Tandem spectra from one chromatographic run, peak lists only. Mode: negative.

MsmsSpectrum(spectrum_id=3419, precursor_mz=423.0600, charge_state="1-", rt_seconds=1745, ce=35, masses=[181.1314, 199.0925, 215.0766, 242.8759, 261.0176, 343.1922, 379.2279], heights=[5.7, 85.3, 31.9, 14.9, 100.0, 11.7, 3.6])

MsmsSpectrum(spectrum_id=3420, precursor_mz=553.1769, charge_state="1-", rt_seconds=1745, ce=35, masses=[390.7621, 418.3450, 423.1373, 434.1700, 455.2446, 487.2433, 500.7184, 504.2401, 507.0824, 508.1828, 509.2205, 518.0551, 533.9163, 535.1207], heights=[6.3, 6.7, 14.1, 8.0, 15.7, 4.9, 4.9, 7.8, 100.0, 18.4, 52.1, 11.3, 20.0, 33.5])

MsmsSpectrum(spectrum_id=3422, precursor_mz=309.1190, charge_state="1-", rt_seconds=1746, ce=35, masses=[101.0317, 112.9781, 118.9517, 129.0271, 130.8354, 143.0893, 146.1129, 147.0555, 179.0033, 217.1173, 243.2112, 245.1263, 263.0936, 291.2151], heights=[85.1, 72.8, 100.0, 54.6, 25.0, 42.0, 33.9, 45.6, 22.0, 58.7, 15.1, 19.5, 42.3, 23.0])

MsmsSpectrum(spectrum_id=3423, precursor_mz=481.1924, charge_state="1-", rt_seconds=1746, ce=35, masses=[227.8024, 319.2162, 345.1691, 361.1843, 363.2339, 373.1578, 391.2830, 395.3298, 421.1803, 435.2868, 437.0751, 439.1764, 451.2934, 463.2362], heights=[5.9, 6.5, 5.3, 85.9, 100.0, 4.8, 11.2, 4.7, 8.6, 20.7, 16.6, 8.4, 6.5, 35.1])

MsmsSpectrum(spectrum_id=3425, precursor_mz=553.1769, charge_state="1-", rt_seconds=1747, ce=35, masses=[272.1097, 349.1690, 393.7818, 433.0622, 435.4349, 455.4233, 467.1046, 486.2621, 506.5500, 507.2516, 508.2672, 509.3207, 534.1105, 535.2252], heights=[4.7, 5.8, 4.8, 4.4, 3.9, 17.6, 4.2, 5.3, 5.5, 100.0, 14.3, 48.0, 13.4, 25.7])

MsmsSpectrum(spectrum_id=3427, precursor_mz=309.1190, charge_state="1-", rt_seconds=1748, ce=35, masses=[100.8814, 113.0458, 119.0151, 129.0026, 130.9460, 143.0294, 146.0884, 147.0869, 149.0499, 160.9875, 179.0993, 217.1097, 245.2785, 263.0819], heights=[59.3, 86.3, 100.0, 49.6, 17.8, 39.0, 23.4, 33.0, 18.2, 17.7, 21.2, 36.1, 24.1, 55.9])

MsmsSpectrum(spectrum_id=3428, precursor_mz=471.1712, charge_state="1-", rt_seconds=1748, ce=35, masses=[343.3000, 353.1589], heights=[12.8, 100.0])

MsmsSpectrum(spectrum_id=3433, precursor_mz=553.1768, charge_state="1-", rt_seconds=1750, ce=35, masses=[355.1339, 390.8685, 421.2673, 455.2741, 467.3279, 469.1234, 475.3059, 500.1160, 507.2095, 508.2659, 509.2590, 518.2347, 534.2072, 535.2984], heights=[6.1, 5.1, 6.1, 19.7, 5.6, 5.1, 5.1, 5.4, 100.0, 27.2, 35.7, 12.1, 12.7, 21.2])

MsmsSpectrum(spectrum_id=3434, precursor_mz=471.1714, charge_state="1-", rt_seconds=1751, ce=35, masses=[343.2614, 353.2258, 425.2231, 453.3498], heights=[9.5, 100.0, 3.2, 4.4])

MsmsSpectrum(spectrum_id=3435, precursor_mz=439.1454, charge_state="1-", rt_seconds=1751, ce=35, masses=[143.0403, 157.0369, 161.0597, 175.0161, 263.2098, 321.2202, 351.1890, 353.0540, 377.1891, 379.2724, 395.2075, 396.7973, 403.1583, 421.1888], heights=[5.9, 13.6, 19.3, 37.3, 33.8, 10.5, 9.1, 4.9, 16.2, 51.6, 7.6, 7.3, 6.5, 100.0])

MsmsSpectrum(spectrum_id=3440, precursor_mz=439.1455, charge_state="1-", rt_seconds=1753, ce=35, masses=[156.9117, 161.0360, 174.9748, 197.1515, 263.1995, 321.1219, 351.1700, 363.1805, 377.2609, 379.2171, 393.0562, 395.1890, 403.2414, 421.1653], heights=[20.1, 23.5, 31.9, 6.6, 61.6, 17.1, 9.1, 5.2, 11.1, 45.9, 5.1, 6.2, 5.7, 100.0])

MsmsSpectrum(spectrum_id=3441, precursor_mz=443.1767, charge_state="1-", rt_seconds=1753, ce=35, masses=[137.0759, 397.2588, 425.1634, 426.0628], heights=[3.7, 100.0, 39.6, 4.3])

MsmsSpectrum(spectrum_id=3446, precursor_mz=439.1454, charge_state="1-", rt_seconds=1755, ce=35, masses=[156.9294, 159.0231, 160.9927, 175.0251, 263.2082, 277.1155, 321.3438, 351.2598, 352.2291, 377.2736, 379.1970, 381.3117, 403.2594, 421.1557], heights=[15.2, 6.8, 24.2, 34.8, 62.7, 4.6, 10.2, 5.1, 5.2, 14.9, 68.0, 5.2, 8.5, 100.0])

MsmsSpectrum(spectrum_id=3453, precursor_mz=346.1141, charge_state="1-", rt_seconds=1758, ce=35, masses=[166.0094, 182.0478, 226.0202, 328.0065], heights=[100.0, 29.5, 8.0, 14.3])

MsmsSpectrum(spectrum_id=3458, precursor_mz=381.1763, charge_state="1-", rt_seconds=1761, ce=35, masses=[241.0800, 335.2616, 363.2236], heights=[16.7, 100.0, 13.5])

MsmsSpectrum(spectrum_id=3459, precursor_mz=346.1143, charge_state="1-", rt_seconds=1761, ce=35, masses=[165.0452, 165.9845, 182.0006, 183.0061, 226.0855, 299.0438, 328.0331], heights=[3.6, 100.0, 28.4, 4.0, 8.0, 4.5, 16.3])

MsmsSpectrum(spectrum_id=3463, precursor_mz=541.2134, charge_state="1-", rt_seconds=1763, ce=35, masses=[421.1793, 481.1987, 495.2784, 497.1135, 505.0225, 523.2468], heights=[3.2, 3.3, 100.0, 12.2, 3.2, 9.6])

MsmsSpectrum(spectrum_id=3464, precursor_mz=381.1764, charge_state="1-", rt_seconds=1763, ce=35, masses=[189.0413, 218.8267, 240.9366, 300.8413, 309.3762, 335.2472, 337.2311, 351.1195, 363.3299], heights=[3.2, 5.0, 23.9, 3.1, 6.6, 100.0, 4.1, 4.7, 20.2])

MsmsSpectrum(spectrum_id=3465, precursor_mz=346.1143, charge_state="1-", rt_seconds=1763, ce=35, masses=[166.0502, 182.0718, 183.0327, 226.0117, 299.0343, 300.1776, 328.1990], heights=[100.0, 32.1, 6.1, 8.9, 11.4, 6.2, 12.7])

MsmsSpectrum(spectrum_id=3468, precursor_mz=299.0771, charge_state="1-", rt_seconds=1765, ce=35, masses=[93.0738, 136.9430, 209.0302, 237.1040, 255.1805, 281.1160, 283.0430, 284.0528], heights=[5.9, 100.0, 3.5, 5.9, 12.2, 4.5, 7.7, 57.3])

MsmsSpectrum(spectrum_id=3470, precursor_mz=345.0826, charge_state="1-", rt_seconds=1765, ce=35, masses=[137.0930, 161.0869, 165.1222, 183.0784, 299.0056, 302.0882], heights=[3.2, 3.6, 5.6, 10.6, 100.0, 3.5])

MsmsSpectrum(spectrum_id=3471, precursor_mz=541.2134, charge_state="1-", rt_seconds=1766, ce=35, masses=[361.1287, 378.9713, 423.1364, 495.2877, 497.0432, 523.2841], heights=[4.5, 3.4, 6.4, 100.0, 24.2, 11.3])

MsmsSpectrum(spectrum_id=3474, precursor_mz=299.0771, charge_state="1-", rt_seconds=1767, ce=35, masses=[93.1019, 137.0158, 237.0780, 255.2290, 281.2657, 283.0923, 284.1498], heights=[5.8, 100.0, 7.3, 6.2, 6.3, 6.6, 43.7])

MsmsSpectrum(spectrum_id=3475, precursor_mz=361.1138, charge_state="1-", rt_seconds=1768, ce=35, masses=[118.9258, 153.0074, 160.8766, 169.0004, 181.0829, 199.0810, 253.0951, 271.1997, 314.8938, 343.2179], heights=[3.6, 4.5, 4.1, 8.8, 17.6, 6.6, 13.2, 10.4, 11.1, 100.0])

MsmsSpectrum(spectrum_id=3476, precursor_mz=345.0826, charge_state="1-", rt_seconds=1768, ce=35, masses=[137.0576, 165.0923, 183.1079, 299.1202], heights=[3.1, 3.1, 3.9, 100.0])

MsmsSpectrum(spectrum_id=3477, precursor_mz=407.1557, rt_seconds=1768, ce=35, masses=[164.9511, 243.2906, 245.2339, 309.1810, 319.3177, 323.0975, 335.0283, 343.1630, 346.9439, 361.2129, 363.0280, 365.2381, 389.4187], heights=[5.7, 3.7, 5.9, 7.9, 18.1, 11.9, 3.5, 5.8, 4.2, 100.0, 5.2, 3.6, 7.0])

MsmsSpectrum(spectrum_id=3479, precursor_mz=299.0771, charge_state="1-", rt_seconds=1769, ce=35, masses=[137.0331, 184.0090, 237.0976, 255.1754, 283.0834, 284.1029], heights=[100.0, 6.2, 4.6, 5.0, 12.2, 47.4])

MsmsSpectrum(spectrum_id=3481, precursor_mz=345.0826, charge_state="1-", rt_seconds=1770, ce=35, masses=[183.0194, 299.0578, 301.7202], heights=[3.1, 100.0, 3.2])

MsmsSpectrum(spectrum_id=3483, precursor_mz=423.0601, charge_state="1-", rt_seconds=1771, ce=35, masses=[181.0429, 199.0296, 215.0097, 242.9023, 260.9996, 343.1561], heights=[5.4, 88.1, 29.3, 14.5, 100.0, 11.8])

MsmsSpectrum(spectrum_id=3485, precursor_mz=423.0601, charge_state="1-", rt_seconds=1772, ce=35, masses=[181.1332, 199.0015, 215.1343, 243.0228, 261.0310, 343.2441], heights=[5.5, 84.2, 32.0, 12.9, 100.0, 11.7])

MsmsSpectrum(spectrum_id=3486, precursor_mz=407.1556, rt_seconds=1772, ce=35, masses=[156.9385, 223.1208, 244.9727, 283.2064, 308.9877, 323.1803, 333.3773, 343.1561, 361.1707, 363.1220, 371.3438, 374.3800, 388.8167], heights=[5.5, 10.2, 5.5, 3.4, 8.1, 19.3, 8.1, 4.5, 100.0, 11.7, 5.9, 3.5, 14.4])

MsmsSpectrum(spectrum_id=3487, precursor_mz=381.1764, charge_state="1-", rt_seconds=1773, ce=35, masses=[145.9739, 146.9592, 189.0647, 201.1803, 219.2195, 241.0258, 261.1326, 290.0023, 291.1621, 308.1297, 309.2112, 335.1470, 362.1731, 363.1726], heights=[48.5, 17.3, 4.5, 5.0, 4.6, 39.4, 3.3, 4.7, 15.9, 58.1, 48.0, 91.9, 32.2, 100.0])

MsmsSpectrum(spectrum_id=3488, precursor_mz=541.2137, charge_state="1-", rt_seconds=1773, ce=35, masses=[495.2949, 496.8946, 523.3074], heights=[100.0, 5.9, 12.8])

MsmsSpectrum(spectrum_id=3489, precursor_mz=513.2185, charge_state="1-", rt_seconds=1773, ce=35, masses=[189.0695, 341.2195, 351.1227, 395.2459, 467.3621], heights=[3.2, 11.1, 11.2, 6.9, 100.0])

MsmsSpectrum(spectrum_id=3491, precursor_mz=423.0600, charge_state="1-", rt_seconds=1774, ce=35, masses=[181.0341, 198.9722, 215.0019, 242.9647, 261.0183, 343.2380], heights=[5.4, 90.3, 31.5, 12.8, 100.0, 11.4])

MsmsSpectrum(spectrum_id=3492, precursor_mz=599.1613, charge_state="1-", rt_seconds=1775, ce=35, masses=[299.1106, 436.7797, 552.9669, 581.1778], heights=[100.0, 3.3, 5.2, 5.0])

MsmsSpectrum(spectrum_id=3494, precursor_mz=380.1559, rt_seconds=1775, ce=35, masses=[146.0839, 217.9627, 263.1145, 290.2177, 308.1817, 362.1543], heights=[50.5, 6.8, 3.4, 12.1, 72.9, 100.0])

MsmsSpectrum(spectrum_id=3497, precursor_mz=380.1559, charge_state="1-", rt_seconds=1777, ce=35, masses=[146.0042, 200.1776, 218.1434, 263.0974, 290.2351, 308.1287, 362.1812], heights=[52.9, 3.4, 5.0, 3.8, 15.2, 70.6, 100.0])

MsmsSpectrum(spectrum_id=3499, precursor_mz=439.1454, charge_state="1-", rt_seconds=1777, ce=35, masses=[154.9468, 156.9239, 160.7983, 175.0706, 259.1858, 263.0386, 300.9798, 321.1732, 359.0643, 377.1679, 379.1006, 395.1197, 397.1479, 421.1099], heights=[4.2, 16.4, 15.1, 27.6, 5.0, 43.5, 5.6, 7.0, 5.0, 24.4, 55.6, 7.8, 7.6, 100.0])

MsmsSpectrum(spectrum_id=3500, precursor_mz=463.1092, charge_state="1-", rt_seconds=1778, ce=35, masses=[150.0417, 166.9939, 168.0674, 169.0278, 179.0839, 223.1453, 269.1483, 283.0707, 287.1537, 313.1469, 331.0928, 343.1424, 419.1881, 445.1492], heights=[3.8, 7.3, 25.2, 6.8, 5.5, 5.4, 5.2, 3.8, 10.4, 8.8, 100.0, 5.1, 6.4, 58.7])

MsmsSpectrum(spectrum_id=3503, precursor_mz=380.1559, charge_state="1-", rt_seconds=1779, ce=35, masses=[146.0133, 218.1749, 290.2180, 308.1505, 362.1841], heights=[44.2, 4.6, 10.9, 62.6, 100.0])

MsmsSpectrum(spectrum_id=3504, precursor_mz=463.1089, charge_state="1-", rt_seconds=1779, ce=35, masses=[149.9598, 166.9307, 167.9874, 169.0966, 179.0643, 223.0237, 269.1806, 283.1572, 287.1608, 313.1114, 331.1070, 343.1473, 419.1989, 445.1252], heights=[3.8, 7.2, 22.9, 8.1, 5.2, 4.0, 5.6, 4.7, 12.6, 8.1, 100.0, 4.2, 5.5, 56.4])

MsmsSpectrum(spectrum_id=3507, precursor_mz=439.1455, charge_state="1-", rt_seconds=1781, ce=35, masses=[156.8558, 161.0148, 174.9078, 263.1320, 277.1846, 305.1925, 307.0938, 321.2049, 359.1575, 377.1604, 379.2557, 381.1944, 403.4434, 421.1659], heights=[11.2, 24.6, 29.1, 59.9, 5.0, 5.3, 9.5, 5.2, 5.7, 18.7, 52.8, 4.3, 4.4, 100.0])

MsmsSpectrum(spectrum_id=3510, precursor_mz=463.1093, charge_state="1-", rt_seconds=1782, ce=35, masses=[149.9384, 166.9449, 167.9961, 169.0788, 179.0659, 223.0891, 269.1464, 283.1343, 287.1982, 301.1013, 313.1151, 331.1010, 419.2328, 445.1715], heights=[3.9, 6.4, 19.0, 6.3, 5.2, 3.8, 6.2, 3.8, 9.0, 4.6, 8.4, 100.0, 6.3, 57.3])

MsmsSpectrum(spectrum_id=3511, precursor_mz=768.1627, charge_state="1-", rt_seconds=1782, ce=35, masses=[467.2422, 518.1223, 573.2095, 605.1603, 639.2069, 672.2037, 684.2094, 690.1782, 698.1705, 702.2614, 716.1697, 732.2034, 734.2752, 750.1221], heights=[5.7, 4.4, 6.1, 17.3, 29.9, 7.1, 8.8, 7.7, 6.2, 10.5, 41.7, 6.2, 63.0, 100.0])

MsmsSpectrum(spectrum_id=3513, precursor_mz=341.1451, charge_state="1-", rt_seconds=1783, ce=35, masses=[134.9584, 161.0810, 178.9602, 295.1030, 323.0685], heights=[64.2, 7.1, 31.8, 100.0, 5.4])

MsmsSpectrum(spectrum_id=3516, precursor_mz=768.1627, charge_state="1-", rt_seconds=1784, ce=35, masses=[407.1589, 518.0989, 536.2316, 573.1154, 605.1205, 639.1356, 672.1406, 684.2905, 690.2250, 702.2466, 716.1349, 732.2537, 734.1660, 750.1613], heights=[5.9, 5.7, 8.1, 6.8, 22.9, 32.2, 6.9, 8.6, 9.0, 10.8, 43.5, 6.6, 66.6, 100.0])

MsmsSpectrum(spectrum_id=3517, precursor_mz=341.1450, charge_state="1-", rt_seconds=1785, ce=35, masses=[112.9617, 134.9289, 142.9681, 160.9514, 179.0622, 295.1437, 322.9519], heights=[4.9, 54.1, 4.1, 10.3, 38.9, 100.0, 4.3])

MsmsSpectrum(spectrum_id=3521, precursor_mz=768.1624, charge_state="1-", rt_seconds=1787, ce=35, masses=[536.1331, 573.3063, 605.2978, 621.0438, 639.0928, 672.3013, 684.2473, 690.2739, 698.2316, 702.2025, 716.1393, 732.0854, 734.1696, 750.0820], heights=[7.5, 7.6, 17.1, 4.9, 26.8, 7.5, 7.3, 7.9, 6.8, 11.6, 39.4, 7.3, 58.3, 100.0])

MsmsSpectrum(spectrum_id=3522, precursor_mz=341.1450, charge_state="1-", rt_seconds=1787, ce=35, masses=[134.9804, 143.0973, 160.9360, 179.0524, 295.1142], heights=[25.6, 4.8, 4.0, 34.7, 100.0])

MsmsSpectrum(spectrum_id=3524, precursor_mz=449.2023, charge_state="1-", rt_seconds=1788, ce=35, masses=[142.9060, 161.1440, 178.8879, 209.9410, 293.1038, 317.1426, 361.1392, 377.2243, 403.1573, 405.2118, 431.1665], heights=[5.3, 5.4, 32.4, 4.6, 3.3, 87.2, 100.0, 3.1, 17.5, 26.5, 18.7])

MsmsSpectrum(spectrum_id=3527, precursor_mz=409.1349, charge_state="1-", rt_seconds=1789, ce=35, masses=[157.0253, 160.9608, 175.1033, 233.1435, 240.9866, 347.1533, 349.1349, 361.1756, 362.3201, 363.1775, 391.2473], heights=[5.3, 5.4, 10.3, 14.9, 9.0, 6.5, 12.9, 17.8, 10.8, 100.0, 25.3])

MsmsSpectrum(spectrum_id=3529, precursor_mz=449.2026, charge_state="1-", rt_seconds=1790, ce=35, masses=[143.0092, 160.8932, 178.9073, 224.7765, 305.0981, 315.9589, 317.0645, 361.0879, 403.1886, 405.3899, 431.1487], heights=[20.2, 7.6, 24.3, 4.5, 3.2, 4.2, 75.0, 100.0, 8.3, 21.9, 65.5])

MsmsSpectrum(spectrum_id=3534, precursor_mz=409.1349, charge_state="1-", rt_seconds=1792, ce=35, masses=[157.0501, 161.0249, 175.0161, 233.0416, 241.1458, 291.1968, 347.1953, 349.2217, 361.1641, 362.3148, 363.1690, 391.1840], heights=[5.5, 7.6, 13.7, 16.5, 12.5, 4.1, 6.9, 17.9, 25.3, 15.7, 100.0, 31.5])

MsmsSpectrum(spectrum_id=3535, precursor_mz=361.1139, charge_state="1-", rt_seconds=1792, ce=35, masses=[113.0945, 119.0234, 142.9832, 153.0732, 161.0730, 169.1035, 179.0283, 181.0882, 199.0518, 253.1673, 314.9327, 317.1733, 343.2535], heights=[4.1, 4.9, 3.0, 3.4, 6.2, 6.2, 4.6, 7.8, 6.0, 21.0, 4.5, 4.9, 100.0])

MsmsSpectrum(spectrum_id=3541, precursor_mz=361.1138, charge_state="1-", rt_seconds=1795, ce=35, masses=[142.9441, 153.0904, 159.0049, 160.9282, 169.1087, 179.0311, 181.1831, 198.8734, 253.1394, 271.1322, 314.1671, 314.9503, 317.0738, 343.1648], heights=[3.2, 11.9, 3.3, 13.0, 16.0, 3.3, 8.8, 8.4, 22.8, 7.3, 4.1, 24.4, 3.9, 100.0])

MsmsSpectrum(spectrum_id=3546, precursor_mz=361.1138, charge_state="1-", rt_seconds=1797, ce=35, masses=[119.0027, 153.0688, 160.9268, 168.9937, 178.9100, 181.1319, 198.9736, 253.0405, 314.8599, 315.8352, 317.1546, 343.2127, 346.1441], heights=[5.4, 28.3, 10.1, 10.5, 4.5, 11.6, 9.3, 9.6, 30.1, 3.1, 4.3, 100.0, 3.8])

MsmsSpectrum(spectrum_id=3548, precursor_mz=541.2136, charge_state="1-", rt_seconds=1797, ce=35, masses=[379.2896, 495.2985, 523.0897], heights=[4.5, 100.0, 8.7])

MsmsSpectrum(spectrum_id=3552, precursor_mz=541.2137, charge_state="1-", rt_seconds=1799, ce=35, masses=[379.2109, 494.6760, 495.2977, 497.4437, 523.2274, 524.3458], heights=[6.2, 3.7, 100.0, 3.2, 15.5, 4.8])

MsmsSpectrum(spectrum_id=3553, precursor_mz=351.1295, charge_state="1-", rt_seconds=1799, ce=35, masses=[127.0805, 170.9817, 189.0382, 231.0857, 261.1149, 291.1775, 333.0258], heights=[13.3, 26.6, 100.0, 11.4, 25.0, 92.5, 3.7])

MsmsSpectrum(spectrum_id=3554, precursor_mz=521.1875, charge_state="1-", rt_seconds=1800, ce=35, masses=[156.9985, 173.2218, 174.9823, 191.0154, 193.0371, 235.0585, 335.2059, 337.1494, 403.1835, 461.1850, 475.0784, 484.9921, 502.1845, 503.2049], heights=[9.3, 18.2, 21.7, 8.4, 28.0, 39.3, 17.2, 11.6, 6.2, 60.2, 19.7, 36.8, 20.3, 100.0])

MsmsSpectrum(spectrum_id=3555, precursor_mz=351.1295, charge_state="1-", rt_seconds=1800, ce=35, masses=[160.9008, 189.0822, 221.0396, 335.1624], heights=[11.6, 3.2, 100.0, 4.0])

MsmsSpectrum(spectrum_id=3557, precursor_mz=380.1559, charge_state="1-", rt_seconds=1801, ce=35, masses=[146.0308, 200.1585, 217.0989, 218.0934, 290.0981, 308.1449, 333.1475, 362.1902], heights=[51.1, 3.4, 3.1, 4.8, 13.1, 64.2, 4.6, 100.0])

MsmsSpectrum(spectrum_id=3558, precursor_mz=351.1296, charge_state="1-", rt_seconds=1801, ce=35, masses=[127.0044, 171.0058, 189.0344, 230.9809, 261.0702, 291.1185, 333.1572], heights=[12.9, 32.3, 100.0, 12.8, 32.4, 90.2, 5.2])

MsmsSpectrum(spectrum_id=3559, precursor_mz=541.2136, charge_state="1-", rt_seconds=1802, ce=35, masses=[365.3160, 379.3600, 423.1747, 479.2573, 495.2357, 523.2592], heights=[3.6, 10.4, 3.2, 3.6, 100.0, 21.3])

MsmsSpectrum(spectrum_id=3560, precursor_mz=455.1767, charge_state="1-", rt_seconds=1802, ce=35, masses=[157.0255, 160.9944, 175.0002, 279.2235, 323.1823, 337.1450, 349.1762, 375.2890, 393.2266, 395.2599, 407.1299, 409.3069, 419.1566, 437.2755], heights=[13.3, 20.6, 38.5, 100.0, 27.4, 16.9, 8.2, 7.7, 9.0, 93.8, 5.6, 7.7, 13.3, 49.9])

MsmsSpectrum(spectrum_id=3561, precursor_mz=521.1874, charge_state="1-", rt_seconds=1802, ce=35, masses=[172.9637, 175.0959, 193.0159, 234.9955, 275.0280, 335.1326, 337.0867, 433.0968, 461.1747, 475.1640, 476.8514, 485.2669, 491.2620, 503.2148], heights=[16.2, 20.0, 18.2, 12.0, 6.1, 8.2, 14.0, 10.5, 34.8, 9.8, 7.7, 13.5, 5.5, 100.0])

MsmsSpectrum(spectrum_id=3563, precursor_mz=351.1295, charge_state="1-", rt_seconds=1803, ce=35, masses=[127.0663, 171.0344, 189.0557, 231.1222, 261.0586, 291.0858, 333.1392], heights=[10.9, 24.9, 100.0, 13.8, 33.5, 94.2, 5.3])

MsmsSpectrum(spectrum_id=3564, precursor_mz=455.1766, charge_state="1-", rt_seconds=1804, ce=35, masses=[157.0461, 158.9980, 161.0463, 174.9959, 279.0638, 293.1212, 323.2684, 337.2368, 393.1787, 395.2546, 409.2474, 419.3140, 436.2664, 437.2520], heights=[14.1, 5.9, 27.1, 39.4, 100.0, 5.0, 55.5, 11.4, 6.5, 71.8, 9.6, 10.1, 7.7, 71.0])

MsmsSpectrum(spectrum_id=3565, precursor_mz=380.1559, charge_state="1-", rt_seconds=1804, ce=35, masses=[146.0898, 218.1180, 263.1944, 290.1561, 308.1641, 362.2746], heights=[52.1, 6.5, 4.1, 13.7, 70.9, 100.0])

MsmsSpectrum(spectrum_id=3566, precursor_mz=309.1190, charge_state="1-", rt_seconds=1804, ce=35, masses=[101.0038, 113.0290, 118.9076, 142.9550, 147.0232, 189.1006, 263.1925], heights=[7.8, 7.5, 7.4, 3.9, 100.0, 6.3, 4.0])

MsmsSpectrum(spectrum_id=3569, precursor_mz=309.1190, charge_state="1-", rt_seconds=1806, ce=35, masses=[100.9934, 112.9605, 119.0246, 129.0523, 147.0708, 189.0062, 263.1669], heights=[6.5, 6.3, 11.1, 4.3, 100.0, 4.7, 9.3])

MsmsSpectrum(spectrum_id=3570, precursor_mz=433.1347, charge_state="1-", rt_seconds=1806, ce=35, masses=[138.9887, 161.0331, 301.1836, 306.0680], heights=[17.1, 23.0, 100.0, 8.7])

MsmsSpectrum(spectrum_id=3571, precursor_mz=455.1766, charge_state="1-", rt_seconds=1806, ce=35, masses=[156.9022, 160.9884, 174.9676, 279.1504, 323.1765, 325.2744, 337.2371, 341.2458, 349.2470, 395.1924, 407.2362, 409.0207, 419.2306, 437.1279], heights=[17.1, 27.1, 37.1, 92.3, 100.0, 8.6, 15.6, 11.6, 8.5, 94.9, 15.0, 13.7, 20.1, 92.8])

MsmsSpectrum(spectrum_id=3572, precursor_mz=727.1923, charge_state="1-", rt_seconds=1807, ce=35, masses=[303.1521, 321.1025, 386.9666, 405.0026, 427.2513, 623.1705, 667.2099, 709.1456], heights=[3.3, 6.2, 7.1, 4.3, 8.9, 10.7, 6.3, 100.0])

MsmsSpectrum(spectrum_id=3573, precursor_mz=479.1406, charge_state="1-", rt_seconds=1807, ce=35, masses=[272.7795, 299.2975, 317.1512, 359.2144, 363.2436, 395.0789, 405.1620, 413.2105, 417.2964, 419.2460, 433.2363, 435.2619, 445.2328, 461.1000], heights=[14.8, 16.5, 15.9, 12.3, 36.9, 35.8, 8.4, 12.1, 40.3, 11.1, 35.5, 13.6, 15.1, 100.0])

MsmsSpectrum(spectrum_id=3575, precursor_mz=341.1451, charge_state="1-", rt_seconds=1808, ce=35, masses=[135.0457, 160.9881, 178.9479, 295.1532], heights=[14.9, 3.0, 30.4, 100.0])

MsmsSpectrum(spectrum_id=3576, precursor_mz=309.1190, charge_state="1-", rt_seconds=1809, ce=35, masses=[100.9979, 112.9622, 118.9561, 129.1234, 147.0359, 189.1554, 263.1838], heights=[10.2, 9.9, 12.7, 4.5, 100.0, 5.3, 9.0])

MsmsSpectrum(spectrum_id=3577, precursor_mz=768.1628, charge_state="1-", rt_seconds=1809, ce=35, masses=[407.1083, 518.1471, 573.1696, 605.2268, 639.1167, 672.2696, 684.1193, 690.3245, 698.2117, 702.2004, 716.1674, 732.0718, 734.3038, 750.1877], heights=[5.5, 5.2, 5.1, 15.8, 33.1, 7.2, 11.2, 9.5, 5.1, 12.1, 38.6, 11.3, 64.5, 100.0])

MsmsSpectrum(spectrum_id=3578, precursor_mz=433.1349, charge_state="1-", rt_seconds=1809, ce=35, masses=[138.9956, 161.0274, 301.0841, 306.1573], heights=[13.5, 27.1, 100.0, 5.7])

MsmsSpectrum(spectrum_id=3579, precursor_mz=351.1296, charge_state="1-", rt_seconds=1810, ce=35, masses=[161.0671, 221.0775], heights=[8.1, 100.0])

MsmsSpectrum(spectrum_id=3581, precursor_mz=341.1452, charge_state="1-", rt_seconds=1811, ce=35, masses=[134.9457, 160.9996, 179.0881, 295.1332, 323.1345], heights=[11.1, 3.5, 23.8, 100.0, 4.5])

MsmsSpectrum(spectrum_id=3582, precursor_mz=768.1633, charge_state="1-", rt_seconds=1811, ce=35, masses=[407.1802, 518.1503, 536.1756, 573.2836, 587.0724, 605.2548, 639.0814, 684.3825, 690.2123, 702.1993, 716.1398, 732.2430, 734.1616, 750.1326], heights=[5.9, 5.1, 5.2, 4.8, 5.0, 18.2, 25.3, 9.0, 6.9, 11.7, 39.8, 8.6, 60.1, 100.0])

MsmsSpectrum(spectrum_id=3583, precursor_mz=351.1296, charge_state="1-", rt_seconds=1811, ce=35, masses=[160.9392, 221.0532], heights=[8.2, 100.0])

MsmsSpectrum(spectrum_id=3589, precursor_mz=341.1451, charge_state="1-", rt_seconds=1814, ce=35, masses=[134.9905, 160.9448, 179.0320, 237.0882, 295.1874, 323.1804], heights=[8.9, 4.5, 30.3, 15.9, 100.0, 4.6])

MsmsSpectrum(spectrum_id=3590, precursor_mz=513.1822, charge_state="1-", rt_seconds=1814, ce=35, masses=[189.0483, 261.0085, 291.1273, 341.1418, 351.0873], heights=[21.9, 6.7, 28.9, 4.0, 100.0])

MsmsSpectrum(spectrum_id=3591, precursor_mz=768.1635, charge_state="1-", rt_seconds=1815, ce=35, masses=[407.2067, 536.2892, 573.1157, 605.1392, 639.1447, 672.3468, 684.1922, 690.2571, 698.1910, 702.1959, 716.2137, 732.1285, 734.2604, 750.1507], heights=[5.8, 4.6, 7.6, 17.9, 32.8, 6.9, 9.3, 8.5, 4.5, 11.6, 41.8, 9.3, 65.7, 100.0])

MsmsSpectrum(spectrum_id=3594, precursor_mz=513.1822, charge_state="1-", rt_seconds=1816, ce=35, masses=[189.0959, 231.0520, 261.1207, 291.1680, 341.2236, 351.1396], heights=[23.4, 4.2, 6.5, 29.1, 4.3, 100.0])

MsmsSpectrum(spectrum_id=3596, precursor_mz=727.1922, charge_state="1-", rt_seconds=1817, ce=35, masses=[303.0594, 321.0027, 386.9968, 405.0433, 623.2071, 667.2254, 709.1273], heights=[3.0, 3.7, 6.8, 4.4, 12.7, 4.4, 100.0])

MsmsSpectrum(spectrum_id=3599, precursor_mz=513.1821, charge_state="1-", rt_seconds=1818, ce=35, masses=[189.1862, 231.1232, 261.0959, 291.1501, 341.2196, 351.1362], heights=[22.3, 3.3, 6.5, 28.2, 3.5, 100.0])

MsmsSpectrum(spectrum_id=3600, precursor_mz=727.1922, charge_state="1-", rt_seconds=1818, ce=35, masses=[303.0131, 320.9965, 387.0554, 405.0807, 623.2283, 709.1510], heights=[4.1, 5.0, 4.6, 6.8, 11.5, 100.0])

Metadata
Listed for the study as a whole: Petroselinum crispum, blank sample
Acquired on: LTQ-FT (Thermo Fisher Scientific)
Run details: tissue: shoot; organism: Petroselinum crispum; treatment: greenhouse grown; cultivar: Paramount
Study: LC-MS analysis of parsley
